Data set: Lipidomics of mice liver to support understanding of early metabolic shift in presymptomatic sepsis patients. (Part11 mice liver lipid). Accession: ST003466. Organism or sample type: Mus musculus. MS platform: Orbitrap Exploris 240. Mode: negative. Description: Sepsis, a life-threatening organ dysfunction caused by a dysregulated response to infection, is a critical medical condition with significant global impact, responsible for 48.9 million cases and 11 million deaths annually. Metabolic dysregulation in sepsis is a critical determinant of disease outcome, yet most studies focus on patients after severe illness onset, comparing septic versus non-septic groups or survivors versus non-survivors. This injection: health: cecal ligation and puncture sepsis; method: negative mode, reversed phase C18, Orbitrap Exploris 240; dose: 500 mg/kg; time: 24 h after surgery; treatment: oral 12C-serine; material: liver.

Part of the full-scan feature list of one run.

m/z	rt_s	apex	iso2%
808.612	874	1.1e5	19
207.837	874	5.6e4	-
658.591	874	1.7e5	41
491.359	874	1.5e5	-
736.607	874	8.4e4	-
681.596	875	7.2e4	-
748.402	876	1.6e5	-
706.636	877	1.1e5	-
696.607	877	6.8e4	-
302.899	878	5.2e4	-
719.613	878	5.0e4	-
712.647	878	5.4e4	-
794.596	879	1.3e5	17
702.810	880	5.6e4	-
713.575	886	2.0e5	-
781.562	886	1.6e5	-
785.536	886	1.3e5	-
794.432	886	5.4e4	64
730.565	886	5.2e4	-
784.404	886	7.4e4	95
608.331	887	4.9e4	-
604.871	892	5.6e4	-
721.414	893	5.6e4	-
728.812	893	5.1e4	-
773.495	894	7.0e4	62
783.523	894	6.1e4	-
756.672	894	5.0e4	-
764.594	894	1.1e5	-
776.814	894	5.7e4	-
1445.950	899	8.7e4	48
708.651	902	1.1e5	-
698.623	902	6.0e4	-
696.651	903	9.1e4	-
1495.966	903	6.2e4	-
713.642	903	5.1e4	-
686.623	903	5.1e4	-
709.626	903	5.0e4	-
776.434	904	5.9e4	-
1395.933	907	9.8e4	41
1417.917	907	5.3e4	-
1443.931	909	2.6e5	48
212.911	911	1.1e5	-
219.845	912	1.3e5	-
494.106	912	6.2e4	-
492.109	912	6.2e4	-
512.166	912	5.2e4	-
723.478	913	1.3e5	-
502.137	913	9.9e4	77
221.842	913	8.7e4	-
873.610	913	8.6e4	-
831.564	913	5.9e4	-
1485.921	913	6.2e4	44
763.576	913	6.1e4	28
215.868	915	5.3e4	-
1495.963	917	7.6e4	51
1423.965	924	2.6e5	38
1445.947	924	9.7e4	-
1475.995	928	1.3e5	43
768.708	930	5.1e4	-
1425.979	938	8.9e4	36
1473.979	939	7.1e4	51
1451.996	940	2.2e5	42
805.623	950	8.5e4	-
348.984	952	5.6e4	-
572.852	967	1.3e5	-
491.359	968	2.0e5	-
306.937	968	5.7e4	-
226.966	968	2.3e5	10
344.135	969	5.4e4	-
514.893	969	2.7e5	-
504.864	969	1.2e5	-
492.362	969	8.0e4	-
449.312	969	6.0e4	-
780.745	972	5.1e4	-
640.839	982	1.0e5	-
535.289	983	4.9e4	-
650.867	984	1.5e5	-
877.662	984	9.2e4	-
878.664	987	6.5e4	-
216.937	989	5.3e4	-
574.849	1009	5.7e4	-
718.854	1011	1.1e5	-
449.312	1011	5.6e4	-
919.707	1011	1.0e5	43
725.815	1011	5.3e4	-
734.829	1012	5.0e4	-
284.925	1013	5.6e4	-
776.814	1020	7.3e4	-
352.912	1023	8.0e4	-
566.903	1025	6.6e4	-
667.857	1027	4.9e4	-
834.772	1041	5.2e4	-
708.826	1044	8.1e4	-
599.870	1050	6.0e4	-
531.883	1078	6.9e4	-
291.200	1100	7.0e4	-
735.844	1110	5.4e4	-
490.823	1117	5.9e4	-
277.184	1118	8.7e4	-
205.840	1120	5.2e4	-
326.188	1129	7.3e4	-
517.842	1130	7.1e4	-
315.877	1132	6.4e4	-
288.859	1133	6.4e4	-
381.868	1133	5.6e4	-
223.985	1134	7.5e4	-
313.880	1137	7.6e4	-
286.862	1142	6.1e4	-
393.171	1143	1.0e5	-
407.187	1143	6.6e4	-
312.172	1147	6.4e4	-
263.889	1154	5.8e4	-
231.932	1155	2.6e5	-
293.178	1156	5.5e4	-
255.922	1157	1.2e5	-
357.877	1160	9.9e4	-
378.275	1160	5.5e4	-
265.148	1161	6.1e4	-
586.811	1161	5.1e4	-
297.153	1162	1.4e5	-
478.390	1164	5.1e4	-
394.891	1171	1.3e5	-
326.903	1171	6.8e4	-
384.862	1171	5.3e4	-
201.071	1172	7.3e4	-
230.900	1173	8.1e4	-
243.953	1174	7.8e4	-
366.874	1177	8.3e4	-
461.159	1178	6.7e4	-
296.890	1180	1.9e5	-
815.793	1180	5.2e4	-
323.909	1183	1.7e5	-
452.884	1183	5.1e4	-
679.819	1186	6.3e4	-
655.814	1186	5.1e4	-
384.896	1188	5.0e4	-
558.811	1188	5.9e4	-
722.786	1188	5.4e4	-
365.140	1190	5.0e4	-
394.890	1191	2.1e5	-
326.903	1191	1.4e5	-
384.862	1191	7.4e4	-
696.782	1193	4.9e4	-
434.862	1194	8.3e4	-
580.914	1196	5.1e4	-
419.320	1196	5.1e4	-
664.827	1198	5.6e4	-
364.877	1198	1.2e5	-
721.804	1200	6.4e4	-
315.041	1202	5.4e4	-
697.815	1204	6.1e4	-
263.889	1206	5.8e4	-
830.761	1206	5.1e4	-
732.814	1208	5.3e4	-
790.774	1209	5.0e4	-
653.817	1209	7.2e4	-
575.863	1209	5.4e4	-
597.856	1210	6.8e4	-
801.818	1210	5.1e4	-
694.786	1211	6.5e4	-
527.872	1211	1.5e5	-
912.786	1211	5.9e4	-
322.893	1212	5.6e4	-
500.853	1213	1.6e5	-
546.932	1213	5.1e4	-
478.944	1213	5.1e4	-
800.803	1213	4.9e4	-
228.903	1214	1.2e5	-
401.925	1215	2.4e5	-
944.809	1216	6.7e4	-
307.922	1217	5.7e4	-
469.913	1217	2.4e5	-
206.994	1217	7.8e4	-
447.143	1217	6.2e4	-
935.796	1218	5.6e4	-
723.804	1219	5.4e4	-
391.897	1220	1.3e5	-
762.773	1220	6.9e4	-
394.890	1221	1.9e5	-
326.903	1221	1.3e5	-
462.879	1221	7.4e4	-
258.916	1221	5.4e4	-
792.787	1221	5.0e4	-
696.783	1221	4.9e4	-
1002.768	1222	5.8e4	-
239.949	1223	6.0e4	-
924.753	1223	5.4e4	-
587.826	1223	5.2e4	-
451.852	1224	5.1e4	-
252.997	1225	5.5e4	-
363.942	1225	5.1e4	-
935.795	1225	5.6e4	-
485.887	1226	6.2e4	-
342.969	1226	6.0e4	-
697.815	1226	5.7e4	-
257.919	1226	5.6e4	-
651.876	1227	5.0e4	-
298.887	1228	1.3e5	-
731.833	1228	1.3e5	-
379.156	1228	1.0e5	-
